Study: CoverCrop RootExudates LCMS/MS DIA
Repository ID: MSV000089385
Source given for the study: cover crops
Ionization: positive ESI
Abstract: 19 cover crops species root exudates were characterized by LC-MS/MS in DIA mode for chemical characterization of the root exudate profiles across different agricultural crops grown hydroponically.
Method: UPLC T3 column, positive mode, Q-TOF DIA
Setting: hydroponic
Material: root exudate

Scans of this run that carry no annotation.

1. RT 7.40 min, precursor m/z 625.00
strong (>30%): 511.158 505.335 286.254 298.253
medium (5-30%): 300.269 512.162 265.108 506.338 207.066 241.050 268.207 149.024 201.047 288.269 135.081 280.207 279.094 284.238 274.254 355.082 282.222 270.222 250.160 84.960 123.082 471.167 189.056 277.178

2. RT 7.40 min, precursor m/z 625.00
strong (>30%): 511.158 505.335 286.253 298.253
medium (5-30%): 512.161 300.269 265.108 207.066 149.024 355.081 506.337 135.081 268.206 471.166 201.048 274.253 279.095 189.055 423.362 284.237 297.040 441.372 280.206 282.223 84.960 241.050 123.081 277.178

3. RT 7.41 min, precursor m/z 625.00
strong (>30%): 511.158
medium (5-30%): 505.335 512.161 286.254 298.253 265.108 207.066 355.082 149.024 300.269 471.166 189.055 297.040 413.124 506.339 423.363 441.373 268.206 135.081 280.206 274.255 279.094 282.223 201.048 284.238 123.081 84.960
weak (<5%): 453.116

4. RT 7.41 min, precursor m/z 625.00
strong (>30%): 511.158
medium (5-30%): 512.161 505.335 265.108 207.066 355.081 286.253 149.023 298.253 471.166 189.055 297.039 300.269 413.124
weak (<5%): 453.116 268.206 135.081 513.165 280.206 441.373 284.237 277.178 423.363 506.337 279.093 274.254 201.047 282.222

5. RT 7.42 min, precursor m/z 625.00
strong (>30%): 511.158
medium (5-30%): 512.161 355.082 265.108 207.066 149.024 286.254 471.166 505.334 298.254 189.055 297.040 300.269 413.124
weak (<5%): 453.116 513.165 268.207 279.095 201.048 123.081 288.268 247.097 135.081 84.960 274.254 472.169 284.238 282.223

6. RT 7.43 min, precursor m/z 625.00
strong (>30%): 511.158
medium (5-30%): 512.162 355.082 265.108 207.065 286.254 298.253 149.023 471.166 189.055 297.040 505.334 300.269 413.124 429.190 453.117
weak (<5%): 513.165 268.207 279.095 288.269 135.081 201.047 465.213 123.081 247.098 282.222 84.960 284.237

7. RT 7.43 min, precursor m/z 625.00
strong (>30%): 511.158
medium (5-30%): 512.161 286.254 298.254 265.108 207.065 355.082 149.024 429.189 300.269 471.166 505.335 189.055 297.040 413.124 288.269 349.198 279.094 135.081 268.207
weak (<5%): 201.047 123.081 465.212 256.207 284.237 84.960 312.269 282.222

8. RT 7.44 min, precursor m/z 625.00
strong (>30%): 511.158 286.253
medium (5-30%): 298.254 429.189 512.162 300.269 207.066 149.024 265.108 505.334 355.082 135.081 256.207 288.269 471.166 201.047 189.056 297.040 279.094 349.199 274.254 84.960 284.238 123.081 282.222 268.206 413.123 280.207

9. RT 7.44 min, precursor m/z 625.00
strong (>30%): 511.158 429.189 286.254 298.253
medium (5-30%): 300.268 135.081 512.161 265.108 207.066 149.024 288.269 505.334 274.254 277.178 201.047 123.081 279.094 84.960 355.082 284.237 349.198 282.222 549.360 430.193 280.207 91.055 256.207 268.206

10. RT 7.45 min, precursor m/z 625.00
strong (>30%): 511.158 286.254 429.189 298.253 135.081 300.269
medium (5-30%): 512.161 207.066 288.269 277.178 265.109 149.024 284.237 279.095 280.206 201.047 274.253 123.081 84.960 349.198 282.222 505.335 430.193 287.257 549.360 355.083 91.055 268.207

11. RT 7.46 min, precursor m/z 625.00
strong (>30%): 511.158 286.254 298.253 135.081 429.189 300.269
medium (5-30%): 512.161 288.269 277.178 207.066 265.108 149.023 279.094 201.047 123.081 355.081 280.206 312.269 331.188 284.238 84.960 310.255 282.222 268.206 549.357 91.055 274.253 505.334

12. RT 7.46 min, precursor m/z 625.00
strong (>30%): 511.158 286.254 298.254 300.269 135.081
medium (5-30%): 277.178 512.162 288.269 331.188 373.143 207.066 265.108 149.024 429.190 349.116 355.082 279.094 201.047 123.081 270.223 280.207 84.960 284.238 268.206 471.167 282.222 312.269 252.176

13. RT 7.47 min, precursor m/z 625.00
strong (>30%): 511.159 286.254 298.253 300.269 331.189 373.143 135.081
medium (5-30%): 277.178 349.116 512.162 288.269 149.024 207.066 265.108 355.081 279.094 201.047 123.081 268.207 270.223 424.175 471.167 312.269 284.238 282.222 189.056 367.127 280.205

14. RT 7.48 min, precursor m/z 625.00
strong (>30%): 511.158 286.253 331.188 298.254 373.143 300.269 277.178 349.115 135.081
medium (5-30%): 288.269 265.108 207.066 512.161 149.023 201.047 279.095 123.081 355.082 268.206 84.960 424.174 284.238 282.222 312.269 91.055 471.167 367.126 270.223

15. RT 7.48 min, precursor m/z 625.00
strong (>30%): 511.159 298.253 286.253 300.269 331.189 373.143 277.178 349.115 135.081 288.269 279.095 201.047 307.189
medium (5-30%): 265.108 268.206 207.066 123.081 149.024 284.238 119.086 512.163 312.270 84.960 282.222 91.055 424.175 280.207 547.276

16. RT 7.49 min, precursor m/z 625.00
strong (>30%): 300.269 286.253 298.253 511.158 373.142 331.188 288.269 277.178 307.188 349.115 135.081 201.047 268.207 123.081 279.093
medium (5-30%): 84.960 282.222 312.269 265.108 349.196 280.206 397.185 91.055 284.237 274.254 207.065 115.055 119.086

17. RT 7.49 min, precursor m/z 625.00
strong (>30%): 300.269 286.254 298.253 288.269 277.178 307.189 373.143 279.094 135.081 349.198 268.206 331.188 201.047 282.222 397.185
medium (5-30%): 84.960 312.269 511.159 123.081 284.238 280.206 349.116 547.274 363.213 91.055 265.108 119.086 301.272

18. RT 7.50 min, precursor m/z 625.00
strong (>30%): 300.269 286.253 298.253 349.198 288.268 135.081 307.188 268.206 282.221 397.184
medium (5-30%): 279.094 312.269 277.178 280.206 201.047 123.081 84.960 91.055 284.237 331.189 363.215 119.085 373.143 105.070 301.272 121.101 310.253 296.238

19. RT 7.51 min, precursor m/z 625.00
strong (>30%): 300.269 286.254 298.254 135.081 349.199 268.207 288.269 279.094 307.189 282.222 312.269
medium (5-30%): 123.081 201.047 277.179 84.960 328.152 284.238 91.054 296.238 280.207 363.216 465.212 397.185 119.086 310.254 331.189 294.222 301.272

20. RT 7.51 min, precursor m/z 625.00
strong (>30%): 135.081 300.269 286.254 298.254 328.153 268.207 349.199
medium (5-30%): 288.269 312.269 307.188 201.048 282.222 279.094 123.081 84.960 280.206 277.179 91.055 107.050 284.238 519.282 363.215 331.188 296.238 294.223 128.063 119.086 397.187

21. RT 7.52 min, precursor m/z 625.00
strong (>30%): 135.081 328.152 300.269 286.253 298.253
medium (5-30%): 268.206 429.190 288.269 312.269 107.050 279.095 201.047 349.199 84.960 307.189 282.222 329.159 123.081 91.054 280.207 277.179 284.237 331.189 310.253 357.168 519.277 296.237 128.063

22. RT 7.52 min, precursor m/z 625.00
strong (>30%): 135.081 328.153 300.269 286.253 298.253 429.189
medium (5-30%): 268.206 288.268 357.167 107.050 312.268 279.094 201.047 329.155 84.960 282.222 123.081 280.206 331.188 91.055 277.178 349.198 296.238 284.237 335.219 128.062 301.273 119.086

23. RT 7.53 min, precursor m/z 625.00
strong (>30%): 135.081 300.269 328.152 429.189 298.254 286.253
medium (5-30%): 357.168 268.206 107.050 312.269 288.269 84.960 201.048 279.094 282.221 123.081 331.188 397.185 280.207 256.206 91.055 284.238 329.159 335.220 349.197 430.194 301.272 519.278

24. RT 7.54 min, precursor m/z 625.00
strong (>30%): 300.269 135.081 429.189 298.253 286.254 328.153 312.269 357.170
medium (5-30%): 201.047 268.207 288.268 279.095 282.221 256.206 301.273 84.960 284.239 123.081 280.206 91.055 397.183 335.219 331.187 107.049 351.214 270.222 560.296 430.195

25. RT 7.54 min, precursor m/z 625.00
strong (>30%): 300.269 135.081 298.254 286.253 429.189 312.269 288.269
medium (5-30%): 497.270 328.153 279.095 282.222 201.048 84.960 268.206 280.207 123.081 301.271 357.169 397.184 335.219 560.296 256.207 519.280 91.054 331.188 284.238 351.214 582.312

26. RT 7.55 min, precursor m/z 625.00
strong (>30%): 300.269 286.253 298.253 312.269 288.269 497.271 135.080
medium (5-30%): 201.047 279.094 84.960 429.189 282.223 123.081 268.207 284.238 280.206 307.189 301.272 582.310 310.253 270.222 115.054 91.055 256.206 560.295 519.277 240.197 397.184

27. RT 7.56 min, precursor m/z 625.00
strong (>30%): 300.269 288.269 286.254 298.254 312.270 497.269
medium (5-30%): 201.048 135.082 282.222 279.094 84.960 435.028 123.081 268.207 280.206 307.188 284.237 301.273 591.304 91.055 349.197 519.275 335.219 310.254 333.202 119.086 582.310 270.223

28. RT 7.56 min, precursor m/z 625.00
strong (>30%): 300.269 288.269 298.254 286.253 312.269
medium (5-30%): 497.268 279.094 282.222 435.027 84.960 201.047 135.081 280.207 123.081 349.198 268.207 301.272 591.299 560.298 91.055 284.238 333.205 289.273 582.308 382.165 105.071 296.238 119.086

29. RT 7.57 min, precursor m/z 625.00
strong (>30%): 300.269 288.269 298.253 286.253 312.269
medium (5-30%): 279.095 84.960 282.222 349.198 201.048 382.163 135.081 435.028 335.219 123.080 280.206 268.207 301.272 284.238 497.267 591.300 541.293 582.310 560.299 119.085 91.054 296.238 289.273

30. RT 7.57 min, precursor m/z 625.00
strong (>30%): 300.270 288.270 298.254 286.254 349.201 312.270 382.163
medium (5-30%): 201.047 279.094 335.219 268.207 84.960 135.081 282.223 123.081 280.206 91.055 284.238 301.274 465.213 339.123 582.310 119.087 409.187 541.292 291.157 399.200 369.172

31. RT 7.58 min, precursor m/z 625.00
strong (>30%): 300.269 298.254 349.199 288.269 286.253 312.269
medium (5-30%): 382.163 279.095 339.121 123.081 201.047 335.219 135.081 291.157 84.960 301.273 268.207 236.144 282.223 295.133 409.186 91.055 369.168 306.291 280.207 582.312 333.104 105.071

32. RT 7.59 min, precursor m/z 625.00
strong (>30%): 300.269 349.199 298.254 312.269 288.269 286.253
medium (5-30%): 236.145 339.123 301.273 279.095 295.132 135.081 369.169 123.081 335.219 201.047 291.157 268.206 409.186 84.961 582.311 282.222 333.105 91.055 280.206 306.292 382.164 284.237

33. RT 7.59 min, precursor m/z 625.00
strong (>30%): 300.269 312.269 349.199 298.254
medium (5-30%): 286.254 288.269 236.144 409.184 301.272 369.169 295.133 201.048 279.094 339.122 268.206 135.081 302.283 335.219 123.081 84.960 282.223 91.054 119.086 291.157 333.106 105.071 280.207 284.238

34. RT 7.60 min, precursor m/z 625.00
strong (>30%): 300.269 312.269 409.185 298.253
medium (5-30%): 349.198 286.254 288.269 236.144 369.169 301.272 302.284 279.095 135.081 268.206 201.047 84.960 123.081 282.222 91.055 119.086 339.123 295.132 280.207 221.119 105.070 335.218 284.238 291.156

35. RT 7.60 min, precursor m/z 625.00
strong (>30%): 300.269 409.185 312.269 298.253 286.253 288.269
medium (5-30%): 369.168 236.144 302.283 268.207 279.094 301.272 349.198 91.055 84.960 123.081 201.047 135.080 282.222 280.206 384.180 119.086 105.071 221.120 335.219 563.299 284.238 604.323

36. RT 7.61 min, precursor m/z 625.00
strong (>30%): 300.269 409.185 312.269 298.253 286.254 288.269
medium (5-30%): 279.095 369.168 268.207 84.960 301.273 135.080 201.047 236.143 123.081 349.199 91.055 302.284 282.222 280.207 256.207 397.185 119.086 437.196 563.305 582.310 284.237 270.221

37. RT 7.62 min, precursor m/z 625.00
strong (>30%): 300.269 409.184 312.269 298.253 286.254 397.185 288.269
medium (5-30%): 268.207 279.095 201.047 135.081 84.960 123.081 301.274 282.222 91.055 256.206 145.102 280.206 119.086 284.238 439.357 563.301 105.070 349.195 294.222 369.169 582.309

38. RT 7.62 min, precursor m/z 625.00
strong (>30%): 300.269 439.358 409.185 312.269 397.184 298.254 286.254 288.270 597.375
medium (5-30%): 421.347 135.081 279.094 84.960 440.362 268.208 282.222 490.235 201.047 91.055 145.102 256.207 301.273 123.081 314.284 119.086 280.206 105.071 604.322

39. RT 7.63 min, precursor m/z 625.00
strong (>30%): 439.357 300.269 421.347 397.184 597.377 440.361
medium (5-30%): 312.269 409.186 490.232 298.253 286.253 288.269 135.081 314.284 201.048 279.094 282.222 611.305 615.389 91.054 598.381 268.207 490.734 123.081 422.351 84.960 119.086 145.101

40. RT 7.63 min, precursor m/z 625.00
strong (>30%): 439.358 421.347 597.377
medium (5-30%): 300.269 440.361 611.305 397.184 490.234 312.269 298.253 615.388 598.381 409.185 422.350 286.254 288.269 135.081 314.284 490.735 279.095 201.047 282.222 91.054 457.368 268.208 612.307 119.086 105.070

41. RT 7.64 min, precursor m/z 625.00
strong (>30%): 439.357 421.347 611.305 597.378
medium (5-30%): 440.361 300.269 490.233 397.184 312.269 615.389 135.081 298.253 288.269 598.382 422.350 612.308 490.735 286.253 314.284 279.095 91.055 201.048 409.183 266.190 457.368 301.272 282.222 84.960

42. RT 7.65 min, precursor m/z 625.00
strong (>30%): 439.358 611.305 300.269 421.347 597.378
medium (5-30%): 440.361 135.081 397.185 312.269 490.232 288.269 615.389 298.253 612.309 266.191 322.178 598.382 286.253 422.350 201.047 279.095 91.055 490.734 314.284 123.081 282.222 302.283 84.960

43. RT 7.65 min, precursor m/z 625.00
strong (>30%): 439.357 300.269 611.304 135.081 312.269 421.347 597.377 397.185 266.191 440.360
medium (5-30%): 298.253 288.269 490.234 322.179 612.309 286.253 279.094 301.273 302.284 124.078 201.047 91.054 84.960 123.081 282.222 268.207 615.390 280.206

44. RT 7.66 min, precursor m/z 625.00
strong (>30%): 300.269 439.357 397.185 312.269 611.305 135.081 266.191 298.253
medium (5-30%): 288.269 286.253 425.178 279.096 322.179 302.284 301.273 201.047 421.347 84.960 597.377 440.360 282.222 453.189 91.055 280.206 123.081 490.233 612.310 268.206

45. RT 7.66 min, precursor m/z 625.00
strong (>30%): 300.269 397.184 312.269 425.179 135.081 298.253 266.190 288.269
medium (5-30%): 286.253 611.305 453.189 301.272 439.357 279.095 84.960 282.222 302.283 91.054 201.047 268.205 123.081 280.206 314.283 207.066 105.071 623.331 601.316 335.218

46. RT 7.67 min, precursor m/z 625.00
strong (>30%): 300.269 425.179 397.184 312.269 288.269 298.254 135.081
medium (5-30%): 266.191 286.253 279.094 201.048 268.206 314.284 301.272 453.190 84.960 280.206 302.284 123.082 91.055 282.222 335.218 623.332 105.070 601.318 115.055 250.159 294.221

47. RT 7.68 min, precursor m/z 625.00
strong (>30%): 300.269 425.179 397.185 312.269 288.269 298.253
medium (5-30%): 135.081 314.284 286.253 201.047 268.207 279.094 84.960 266.191 282.222 301.272 123.081 409.183 623.334 335.220 426.184 280.205 91.055 347.184 105.071 601.318 398.189 333.203

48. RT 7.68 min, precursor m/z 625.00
strong (>30%): 300.269 397.184 425.179 312.269 288.269 298.253 314.285 135.081 409.184 268.207
medium (5-30%): 399.199 279.095 329.137 201.047 282.223 286.254 84.960 335.219 301.272 123.081 266.190 91.055 280.206 347.184 426.183 398.189 250.159 333.202

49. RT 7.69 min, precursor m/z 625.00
strong (>30%): 329.137 300.269 397.184 425.179 399.199 312.268 409.185 288.269 314.284
medium (5-30%): 298.253 135.081 268.207 201.047 286.253 279.095 105.034 84.960 335.219 372.245 123.081 330.140 282.222 301.272 91.054 266.191 398.188 623.332 280.206

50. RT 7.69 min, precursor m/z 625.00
strong (>30%): 329.136
medium (5-30%): 399.199 300.269 105.034 397.183 330.140 409.184 372.244 312.269 288.269 298.253 425.178 268.206 77.039 314.285 279.094 135.081 286.254 201.047 84.960 115.055 141.070 128.062 91.054 282.222 335.219 400.202 301.272

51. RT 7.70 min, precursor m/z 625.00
strong (>30%): 329.137
medium (5-30%): 105.034 330.140 399.199 300.269 372.243 77.039 397.185 409.184 312.269 141.070 169.101 128.062
weak (<5%): 154.077 115.055 153.070 288.269 173.058 91.054 298.253 329.320 129.070 215.107 400.202 279.094 152.062 135.081 143.085
